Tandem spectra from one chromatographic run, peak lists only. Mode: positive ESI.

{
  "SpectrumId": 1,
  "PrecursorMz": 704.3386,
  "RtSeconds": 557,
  "msms": [
  {"mz": 135.118, "intensity": 3},
  {"mz": 161.132, "intensity": 2},
  {"mz": 175.145, "intensity": 5},
  {"mz": 243.210, "intensity": 2},
  {"mz": 261.263, "intensity": 2},
  {"mz": 281.283, "intensity": 2},
  {"mz": 283.208, "intensity": 2},
  {"mz": 301.218, "intensity": 6},
  {"mz": 319.227, "intensity": 33},
  {"mz": 360.350, "intensity": 19},
  {"mz": 365.325, "intensity": 4},
  {"mz": 368.194, "intensity": 2},
  {"mz": 369.351, "intensity": 100},
  {"mz": 370.361, "intensity": 5},
  {"mz": 383.330, "intensity": 5},
  {"mz": 640.625, "intensity": 43},
  {"mz": 669.557, "intensity": 3},
  {"mz": 687.569, "intensity": 47}
]
}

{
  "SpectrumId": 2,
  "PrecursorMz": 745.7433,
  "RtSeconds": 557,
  "msms": [
  {"mz": 88.113, "intensity": 77},
  {"mz": 175.148, "intensity": 2},
  {"mz": 313.284, "intensity": 2},
  {"mz": 369.352, "intensity": 10},
  {"mz": 383.368, "intensity": 4},
  {"mz": 384.373, "intensity": 7},
  {"mz": 687.561, "intensity": 2},
  {"mz": 745.740, "intensity": 100}
]
}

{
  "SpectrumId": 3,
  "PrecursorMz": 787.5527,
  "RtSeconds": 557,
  "msms": [
  {"mz": 125.010, "intensity": 4},
  {"mz": 147.119, "intensity": 4},
  {"mz": 184.073, "intensity": 100},
  {"mz": 185.083, "intensity": 6},
  {"mz": 341.179, "intensity": 60},
  {"mz": 359.188, "intensity": 95},
  {"mz": 369.355, "intensity": 15},
  {"mz": 377.200, "intensity": 10},
  {"mz": 419.203, "intensity": 7},
  {"mz": 488.367, "intensity": 7},
  {"mz": 514.398, "intensity": 4},
  {"mz": 522.458, "intensity": 5},
  {"mz": 602.521, "intensity": 21},
  {"mz": 727.539, "intensity": 13},
  {"mz": 769.809, "intensity": 5}
]
}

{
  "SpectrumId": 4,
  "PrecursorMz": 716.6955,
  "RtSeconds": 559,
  "msms": [
  {"mz": 59.063, "intensity": 21},
  {"mz": 88.118, "intensity": 1},
  {"mz": 161.133, "intensity": 1},
  {"mz": 317.213, "intensity": 2},
  {"mz": 319.230, "intensity": 1},
  {"mz": 369.354, "intensity": 6},
  {"mz": 370.357, "intensity": 2},
  {"mz": 381.353, "intensity": 3},
  {"mz": 383.367, "intensity": 7},
  {"mz": 384.365, "intensity": 1},
  {"mz": 397.031, "intensity": 1},
  {"mz": 397.375, "intensity": 2},
  {"mz": 398.390, "intensity": 1},
  {"mz": 417.303, "intensity": 1},
  {"mz": 601.516, "intensity": 1},
  {"mz": 680.618, "intensity": 2},
  {"mz": 699.496, "intensity": 1},
  {"mz": 699.584, "intensity": 10},
  {"mz": 714.372, "intensity": 1},
  {"mz": 716.694, "intensity": 100}
]
}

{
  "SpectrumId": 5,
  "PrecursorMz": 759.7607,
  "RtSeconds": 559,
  "msms": [
  {"mz": 102.129, "intensity": 100},
  {"mz": 184.073, "intensity": 61},
  {"mz": 185.076, "intensity": 9},
  {"mz": 369.351, "intensity": 2},
  {"mz": 370.352, "intensity": 3},
  {"mz": 672.587, "intensity": 8},
  {"mz": 699.587, "intensity": 6},
  {"mz": 757.141, "intensity": 5},
  {"mz": 759.758, "intensity": 82}
]
}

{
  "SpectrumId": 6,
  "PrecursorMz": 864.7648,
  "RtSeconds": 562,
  "msms": [
  {"mz": 200.238, "intensity": 2},
  {"mz": 243.212, "intensity": 1},
  {"mz": 261.221, "intensity": 5},
  {"mz": 277.217, "intensity": 1},
  {"mz": 278.221, "intensity": 1},
  {"mz": 313.276, "intensity": 2},
  {"mz": 317.250, "intensity": 1},
  {"mz": 369.352, "intensity": 2},
  {"mz": 537.523, "intensity": 2},
  {"mz": 545.453, "intensity": 2},
  {"mz": 547.470, "intensity": 2},
  {"mz": 549.486, "intensity": 3},
  {"mz": 551.501, "intensity": 22},
  {"mz": 552.500, "intensity": 4},
  {"mz": 553.493, "intensity": 1},
  {"mz": 553.509, "intensity": 2},
  {"mz": 564.473, "intensity": 1},
  {"mz": 565.476, "intensity": 5},
  {"mz": 567.483, "intensity": 2},
  {"mz": 573.487, "intensity": 23},
  {"mz": 575.504, "intensity": 4},
  {"mz": 576.510, "intensity": 1},
  {"mz": 577.517, "intensity": 10},
  {"mz": 578.519, "intensity": 2},
  {"mz": 579.525, "intensity": 2},
  {"mz": 589.485, "intensity": 2},
  {"mz": 590.486, "intensity": 10},
  {"mz": 591.494, "intensity": 22},
  {"mz": 593.504, "intensity": 1},
  {"mz": 601.509, "intensity": 1},
  {"mz": 603.526, "intensity": 1},
  {"mz": 618.512, "intensity": 2},
  {"mz": 811.716, "intensity": 8},
  {"mz": 829.725, "intensity": 51},
  {"mz": 847.729, "intensity": 29},
  {"mz": 864.758, "intensity": 100}
]
}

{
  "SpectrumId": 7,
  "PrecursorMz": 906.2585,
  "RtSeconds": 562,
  "msms": [
  {"mz": 147.066, "intensity": 1},
  {"mz": 207.032, "intensity": 1},
  {"mz": 221.085, "intensity": 7},
  {"mz": 225.043, "intensity": 1},
  {"mz": 239.095, "intensity": 1},
  {"mz": 266.999, "intensity": 1},
  {"mz": 281.052, "intensity": 8},
  {"mz": 295.103, "intensity": 3},
  {"mz": 299.063, "intensity": 2},
  {"mz": 341.018, "intensity": 9},
  {"mz": 355.070, "intensity": 27},
  {"mz": 359.029, "intensity": 2},
  {"mz": 369.123, "intensity": 1},
  {"mz": 400.984, "intensity": 1},
  {"mz": 415.037, "intensity": 3},
  {"mz": 429.089, "intensity": 39},
  {"mz": 489.055, "intensity": 2},
  {"mz": 503.107, "intensity": 5},
  {"mz": 577.126, "intensity": 2},
  {"mz": 651.145, "intensity": 2},
  {"mz": 889.231, "intensity": 4},
  {"mz": 903.351, "intensity": 2},
  {"mz": 906.256, "intensity": 100}
]
}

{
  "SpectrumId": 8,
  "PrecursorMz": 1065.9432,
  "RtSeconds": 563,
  "msms": [
  {"mz": 149.025, "intensity": 11},
  {"mz": 167.034, "intensity": 4},
  {"mz": 261.154, "intensity": 4},
  {"mz": 279.170, "intensity": 4},
  {"mz": 341.025, "intensity": 3},
  {"mz": 355.066, "intensity": 9},
  {"mz": 359.020, "intensity": 4},
  {"mz": 360.355, "intensity": 9},
  {"mz": 369.352, "intensity": 11},
  {"mz": 370.360, "intensity": 6},
  {"mz": 383.325, "intensity": 4},
  {"mz": 383.349, "intensity": 5},
  {"mz": 391.210, "intensity": 4},
  {"mz": 391.284, "intensity": 100},
  {"mz": 401.194, "intensity": 32},
  {"mz": 408.313, "intensity": 4},
  {"mz": 415.048, "intensity": 5},
  {"mz": 429.092, "intensity": 5},
  {"mz": 577.522, "intensity": 3},
  {"mz": 613.544, "intensity": 3},
  {"mz": 640.629, "intensity": 81},
  {"mz": 658.642, "intensity": 6},
  {"mz": 675.673, "intensity": 29},
  {"mz": 687.579, "intensity": 15},
  {"mz": 704.561, "intensity": 4},
  {"mz": 893.627, "intensity": 3},
  {"mz": 961.737, "intensity": 5},
  {"mz": 978.792, "intensity": 3},
  {"mz": 1005.754, "intensity": 10},
  {"mz": 1012.789, "intensity": 5},
  {"mz": 1012.845, "intensity": 4},
  {"mz": 1030.826, "intensity": 4},
  {"mz": 1030.888, "intensity": 10},
  {"mz": 1047.838, "intensity": 4},
  {"mz": 1048.793, "intensity": 3},
  {"mz": 1048.863, "intensity": 12}
]
}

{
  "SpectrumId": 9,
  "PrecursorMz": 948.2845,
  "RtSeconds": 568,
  "msms": [
  {"mz": 59.062, "intensity": 3},
  {"mz": 60.064, "intensity": 1},
  {"mz": 102.128, "intensity": 2},
  {"mz": 161.130, "intensity": 1},
  {"mz": 175.146, "intensity": 1},
  {"mz": 261.125, "intensity": 1},
  {"mz": 339.290, "intensity": 2},
  {"mz": 576.505, "intensity": 2},
  {"mz": 598.492, "intensity": 2},
  {"mz": 602.535, "intensity": 2},
  {"mz": 603.530, "intensity": 2},
  {"mz": 604.543, "intensity": 2},
  {"mz": 628.530, "intensity": 2},
  {"mz": 630.569, "intensity": 4},
  {"mz": 632.506, "intensity": 1},
  {"mz": 632.570, "intensity": 1},
  {"mz": 642.523, "intensity": 2},
  {"mz": 663.491, "intensity": 1},
  {"mz": 665.494, "intensity": 1},
  {"mz": 666.541, "intensity": 1},
  {"mz": 851.257, "intensity": 2},
  {"mz": 908.771, "intensity": 2},
  {"mz": 912.804, "intensity": 1},
  {"mz": 913.728, "intensity": 5},
  {"mz": 913.780, "intensity": 1},
  {"mz": 930.875, "intensity": 2},
  {"mz": 931.778, "intensity": 5},
  {"mz": 943.716, "intensity": 8},
  {"mz": 943.746, "intensity": 7},
  {"mz": 948.287, "intensity": 100}
]
}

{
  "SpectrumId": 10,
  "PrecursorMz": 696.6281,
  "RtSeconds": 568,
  "msms": [
  {"mz": 279.230, "intensity": 3},
  {"mz": 369.356, "intensity": 4},
  {"mz": 381.350, "intensity": 26},
  {"mz": 383.367, "intensity": 100},
  {"mz": 581.544, "intensity": 3},
  {"mz": 661.588, "intensity": 25},
  {"mz": 696.618, "intensity": 7}
]
}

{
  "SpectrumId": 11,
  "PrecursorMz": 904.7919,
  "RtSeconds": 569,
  "msms": [
  {"mz": 243.211, "intensity": 3},
  {"mz": 261.224, "intensity": 6},
  {"mz": 317.241, "intensity": 2},
  {"mz": 339.291, "intensity": 2},
  {"mz": 577.521, "intensity": 6},
  {"mz": 587.501, "intensity": 11},
  {"mz": 589.481, "intensity": 4},
  {"mz": 589.521, "intensity": 3},
  {"mz": 591.530, "intensity": 18},
  {"mz": 599.499, "intensity": 16},
  {"mz": 615.499, "intensity": 5},
  {"mz": 851.741, "intensity": 7},
  {"mz": 869.759, "intensity": 100},
  {"mz": 886.784, "intensity": 2},
  {"mz": 904.785, "intensity": 97}
]
}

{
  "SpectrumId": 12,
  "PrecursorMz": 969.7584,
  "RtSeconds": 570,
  "msms": [
  {"mz": 184.073, "intensity": 5},
  {"mz": 369.351, "intensity": 1},
  {"mz": 604.531, "intensity": 1},
  {"mz": 633.626, "intensity": 1},
  {"mz": 651.527, "intensity": 1},
  {"mz": 652.531, "intensity": 1},
  {"mz": 685.560, "intensity": 1},
  {"mz": 687.487, "intensity": 1},
  {"mz": 909.708, "intensity": 1},
  {"mz": 916.822, "intensity": 1},
  {"mz": 934.785, "intensity": 17},
  {"mz": 951.858, "intensity": 1},
  {"mz": 952.782, "intensity": 1},
  {"mz": 966.645, "intensity": 1},
  {"mz": 969.749, "intensity": 100}
]
}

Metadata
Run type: pooled QC
Method: reversed phase LC-QTOF
Project: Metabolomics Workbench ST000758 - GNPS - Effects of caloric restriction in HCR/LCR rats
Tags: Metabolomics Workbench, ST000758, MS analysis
